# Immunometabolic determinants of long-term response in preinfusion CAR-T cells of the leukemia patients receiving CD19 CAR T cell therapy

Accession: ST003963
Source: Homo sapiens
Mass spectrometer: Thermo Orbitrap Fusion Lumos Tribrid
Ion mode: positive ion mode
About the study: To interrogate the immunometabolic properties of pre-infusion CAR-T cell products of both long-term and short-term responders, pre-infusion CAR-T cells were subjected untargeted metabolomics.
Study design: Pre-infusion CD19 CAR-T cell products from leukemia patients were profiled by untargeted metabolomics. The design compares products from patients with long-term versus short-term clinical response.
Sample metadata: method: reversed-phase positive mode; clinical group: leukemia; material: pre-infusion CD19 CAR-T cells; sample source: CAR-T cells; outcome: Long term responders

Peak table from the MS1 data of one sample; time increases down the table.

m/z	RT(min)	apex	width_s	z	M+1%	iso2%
830.9194	4.43	7.1e5	4	1	55	-
712.5054	4.43	6.0e5	4	-	-	-
833.4209	4.43	5.7e5	4	1	82	-
708.0763	4.43	5.6e5	4	-	-	-
623.5686	4.43	5.4e5	3	-	-	-
705.5053	4.43	5.3e5	4	-	-	-
704.0773	4.43	5.1e5	4	-	-	-
695.5023	4.43	5.0e5	3	-	-	-
699.7841	4.43	4.9e5	3	-	-	-
831.2552	4.43	4.6e5	5	-	-	-
625.1912	4.43	3.9e5	3	-	-	-
825.9226	4.43	3.9e5	2	-	-	-
705.9296	4.43	3.4e5	3	-	-	-
810.4159	4.43	3.4e5	3	3	219	-
625.5687	4.43	3.1e5	4	-	-	-
110.4562	4.43	2.0e5	2	-	-	-
201.1234	4.43	1.9e5	125	-	-	-
115.0501	4.43	1.6e5	35	-	-	-
619.4443	4.44	1.6e6	3	-	-	-
1246.8743	4.44	1.4e6	3	2	117	-
1251.6312	4.44	1.2e6	4	2	96	-
703.5053	4.44	1.1e6	2	-	-	-
619.3188	4.44	1.1e6	2	-	-	-
694.9292	4.44	1.1e6	4	-	-	-
619.1945	4.44	9.9e5	3	2	41	-
694.7874	4.44	9.9e5	2	-	-	-
714.3611	4.44	9.9e5	3	-	-	-
714.5040	4.44	8.7e5	3	-	-	-
714.6473	4.44	8.7e5	3	-	-	-
703.3606	4.44	8.6e5	2	-	-	-
707.5037	4.44	8.5e5	3	-	-	-
707.6475	4.44	8.5e5	3	-	-	-
707.9334	4.44	8.0e5	4	-	-	-
998.1005	4.44	7.6e5	3	-	-	-
712.6477	4.44	7.5e5	3	-	-	-
1246.6223	4.44	7.4e5	3	2	231	-
695.2160	4.44	7.3e5	4	-	-	-
997.9017	4.44	6.9e5	3	-	-	-
714.7901	4.44	6.8e5	4	-	-	-
699.6416	4.44	6.7e5	5	-	-	-
997.7019	4.44	6.6e5	4	-	-	-
707.3608	4.44	6.1e5	4	-	-	-
618.8177	4.44	5.9e5	4	-	-	-
625.3176	4.44	5.5e5	2	-	-	-
825.4199	4.44	5.4e5	3	3	90	-
1255.1097	4.44	5.1e5	4	-	-	-
1257.6222	4.44	5.0e5	2	1	54	-
701.6480	4.44	5.0e5	3	-	-	-
617.5688	4.44	4.7e5	2	-	-	-
815.7460	4.44	4.4e5	2	3	110	-
708.2195	4.44	4.4e5	3	-	-	-
705.2224	4.44	4.3e5	3	-	-	-
820.7555	4.44	4.2e5	6	-	-	-
703.9317	4.44	4.1e5	4	-	-	-
110.4115	4.44	4.1e5	3	-	-	-
694.6411	4.44	3.9e5	5	-	-	-
110.3892	4.44	3.9e5	3	-	-	-
703.7898	4.44	3.7e5	4	-	-	-
818.4136	4.44	3.4e5	2	-	-	-
1255.3624	4.44	3.3e5	4	-	-	-
1266.1223	4.44	3.3e5	3	-	-	-
137.9586	4.44	3.2e5	3	-	-	-
137.9867	4.44	3.1e5	3	-	-	-
202.0886	4.44	2.9e5	3	-	-	-
623.6938	4.44	2.8e5	6	-	-	-
1251.1147	4.44	2.7e5	4	-	-	-
171.0763	4.44	2.6e5	62	-	-	-
110.4338	4.44	2.6e5	3	-	-	-
707.2164	4.44	2.6e5	4	-	-	-
110.3670	4.44	2.5e5	3	-	-	-
1250.8657	4.44	2.4e5	2	2	199	-
997.5018	4.44	2.2e5	5	-	-	-
138.0144	4.44	2.1e5	3	-	-	-
833.0912	4.44	2.1e5	14	2	103	-
177.4830	4.44	2.0e5	3	-	-	-
137.9309	4.44	1.9e5	3	-	-	-
229.1549	4.44	1.9e5	5	-	-	-
178.2854	4.45	1.6e6	3	-	-	-
1001.7101	4.45	1.6e6	3	-	-	-
626.9481	4.45	1.2e6	2	-	-	-
1001.5084	4.45	1.0e6	3	1	36	-
707.7909	4.45	1.0e6	3	-	-	-
695.3583	4.45	9.3e5	2	-	-	-
626.1961	4.45	8.9e5	5	-	-	-
703.6458	4.45	8.9e5	3	-	-	-
1001.3054	4.45	8.4e5	2	1	76	-
628.4456	4.45	5.8e5	2	-	-	-
627.0720	4.45	5.1e5	4	-	-	-
701.0752	4.45	4.5e5	3	-	-	-
714.9340	4.45	4.4e5	4	-	-	-
833.2523	4.45	4.2e5	2	-	-	-
1004.2885	4.45	4.1e5	4	-	-	-
701.5014	4.45	3.8e5	4	-	-	-
717.9344	4.45	3.8e5	3	-	-	-
718.2241	4.45	3.8e5	6	-	-	-
712.7897	4.45	3.7e5	4	-	-	-
820.5861	4.45	3.7e5	4	3	80	-
1257.8711	4.45	3.7e5	4	-	-	-
716.9300	4.45	3.5e5	3	-	-	-
699.4988	4.45	3.4e5	4	-	-	-
831.4134	4.45	3.0e5	3	2	130	-
1012.6958	4.45	3.0e5	3	-	-	-
822.7543	4.45	2.9e5	4	-	-	-
734.8838	4.45	2.8e5	2	-	-	-
701.7796	4.45	2.7e5	2	-	-	-
699.3580	4.45	2.3e5	4	-	-	-
162.9981	4.45	1.7e5	15	-	-	-
1255.6132	4.45	1.7e5	5	-	-	-
834.5915	4.46	1.5e6	3	1	63	-
1002.1110	4.46	1.2e6	4	-	-	-
721.6523	4.46	4.5e5	5	-	-	-
721.3617	4.46	3.2e5	3	-	-	-
825.2512	4.46	2.4e5	4	-	-	-
715.0762	4.46	2.2e5	4	-	-	-
821.0860	4.46	2.2e5	7	-	-	-
617.3187	4.46	2.1e5	4	-	-	-
721.9400	4.47	3.5e5	5	-	-	-
837.5924	4.47	3.1e5	3	-	-	-
837.4263	4.47	2.2e5	4	-	-	-
677.3518	4.47	2.1e5	3	-	-	-
677.7816	4.47	1.8e5	4	-	-	-
868.7394	4.47	1.6e5	3	-	-	-
176.0741	4.49	7.1e5	3	-	-	-
232.0590	4.49	4.9e5	7	-	-	-
717.7950	4.49	3.0e5	4	-	-	-
708.3666	4.49	3.0e5	5	-	-	-
786.1647	4.49	2.8e5	12	-	-	-
592.9349	4.49	1.9e5	4	-	-	-
816.4234	4.49	1.7e5	4	-	-	-
549.2885	4.50	1.4e6	3	3	105	-
248.0312	4.50	1.3e6	4	-	-	-
618.5753	4.50	1.3e6	3	-	-	-
327.1330	4.50	1.3e6	4	-	-	-
117.0641	4.50	7.3e5	4	-	-	-
359.0828	4.50	5.0e5	3	-	-	-
1240.8842	4.50	4.0e5	3	-	-	-
351.1035	4.50	3.4e5	4	-	-	-
328.1182	4.50	3.3e5	3	-	-	-
357.0710	4.50	3.2e5	3	-	-	-
619.9465	4.50	3.0e5	4	-	-	-
708.5109	4.50	2.9e5	6	-	-	-
612.3220	4.50	2.9e5	2	-	-	-
992.9059	4.50	2.9e5	4	-	-	-
342.1071	4.50	2.9e5	4	-	-	-
252.0024	4.50	2.8e5	4	-	-	-
216.0812	4.50	2.6e5	4	-	-	-
704.2230	4.50	2.3e5	2	-	-	-
441.0874	4.50	2.2e5	4	-	-	-
615.9450	4.50	2.1e5	8	-	-	-
620.0712	4.50	2.0e5	6	-	-	-
510.1534	4.50	1.8e5	3	-	-	-
291.0702	4.50	1.8e5	4	-	-	-
250.0316	4.50	1.8e5	3	-	-	-
380.0572	4.50	1.8e5	4	-	-	-
495.1887	4.51	1.1e6	3	-	-	-
549.7343	4.51	8.9e5	3	-	-	-
135.0747	4.51	7.7e5	3	-	-	-
1234.3867	4.51	7.1e5	4	-	-	-
996.5155	4.51	6.8e5	3	-	-	-
106.0764	4.51	6.1e5	3	-	-	-
824.5981	4.51	5.8e5	3	-	-	-
1240.3829	4.51	5.7e5	3	-	-	-
144.0808	4.51	5.4e5	2	-	-	-
159.0916	4.51	5.4e5	2	-	-	-
153.0854	4.51	5.1e5	3	-	-	-
223.0490	4.51	4.6e5	5	-	-	-
549.1771	4.51	4.4e5	3	-	-	-
549.8454	4.51	4.1e5	3	-	-	-
367.0908	4.51	3.9e5	3	-	-	-
172.0588	4.51	3.0e5	2	-	-	-
140.0681	4.51	2.8e5	3	-	-	-
517.1707	4.51	2.8e5	4	-	-	-
348.1243	4.51	2.7e5	3	-	-	-
992.7085	4.51	2.7e5	4	-	-	-
213.0645	4.51	2.6e5	4	-	-	-
996.9177	4.51	2.5e5	3	-	-	-
215.0602	4.51	2.4e5	5	-	-	-
615.6944	4.51	2.4e5	4	-	-	-
130.0651	4.51	2.2e5	2	-	-	-
202.0303	4.51	2.2e5	4	-	-	-
381.0650	4.51	2.0e5	5	-	-	-
712.0864	4.52	1.6e6	4	-	-	-
711.8002	4.52	1.5e6	3	-	-	-
623.0767	4.52	1.4e6	3	-	-	-
712.2299	4.52	1.2e6	3	-	-	-
830.4333	4.52	1.0e6	3	3	76	-
623.3232	4.52	8.8e5	8	-	-	-
146.0601	4.52	7.6e5	3	-	-	-
178.2826	4.52	6.3e5	3	-	-	-
996.7187	4.52	6.2e5	2	-	-	-
593.9070	4.52	5.5e5	2	-	-	-
118.0651	4.52	5.1e5	3	-	-	-
594.1075	4.52	4.8e5	3	-	-	-
1240.1324	4.52	4.7e5	3	2	108	-
238.0764	4.52	3.9e5	6	-	-	-
830.0979	4.52	3.9e5	3	1	69	-
996.1160	4.52	3.8e5	3	1	60	-
593.7059	4.52	3.1e5	3	-	-	-
594.3081	4.52	2.6e5	7	-	-	-
553.9583	4.52	2.5e5	3	-	-	-
